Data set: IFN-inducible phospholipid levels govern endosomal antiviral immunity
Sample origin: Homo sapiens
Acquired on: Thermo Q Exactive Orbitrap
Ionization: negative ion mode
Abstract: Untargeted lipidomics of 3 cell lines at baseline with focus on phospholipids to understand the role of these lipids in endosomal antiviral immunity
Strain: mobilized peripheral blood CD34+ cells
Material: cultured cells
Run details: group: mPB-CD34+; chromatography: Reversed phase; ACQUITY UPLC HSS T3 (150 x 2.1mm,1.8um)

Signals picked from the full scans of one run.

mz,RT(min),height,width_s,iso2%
192.1144,7.86,4.3e3,14,-
341.2710,7.86,4.1e3,7,-
229.1098,7.86,4.0e3,9,-
236.1412,7.86,3.8e3,5,-
506.3265,7.87,4.7e3,3,-
311.2607,7.87,4.0e3,28,-
194.0823,7.87,3.8e3,13,-
158.9785,7.88,4.0e3,14,-
409.2645,7.89,1.6e4,4,-
249.0786,7.89,5.7e3,8,-
465.1293,7.89,5.4e3,49,-
410.2486,7.89,3.9e3,15,-
255.2471,7.90,6.5e3,9,-
561.3819,7.91,7.2e3,5,-
553.1789,7.92,6.2e3,15,-
395.2455,7.92,5.7e3,2,-
255.1612,7.92,5.1e3,68,-
174.9921,7.92,4.3e3,9,-
159.0661,7.93,4.6e3,9,-
416.0237,7.93,4.5e3,24,-
236.0969,7.93,4.1e3,5,-
489.2798,7.94,1.7e4,2,-
613.3985,7.94,1.3e4,6,-
370.9521,7.94,5.4e3,20,-
587.3310,7.94,4.2e3,3,-
211.0636,7.95,5.0e3,57,-
217.1096,7.95,4.4e3,11,-
832.6099,7.95,4.1e3,5,-
239.8720,7.96,4.1e3,10,-
431.1248,7.96,3.9e3,10,-
528.3119,7.97,1.5e4,4,-
208.9350,7.97,4.2e3,22,-
744.5577,7.97,4.0e3,5,-
301.2398,7.97,3.9e3,13,-
450.3172,7.97,3.9e3,22,-
311.2242,7.98,4.7e3,30,-
352.9796,7.98,4.6e3,13,-
299.1604,7.98,4.6e3,3,-
240.2057,7.98,4.4e3,10,-
204.1144,7.98,4.1e3,9,-
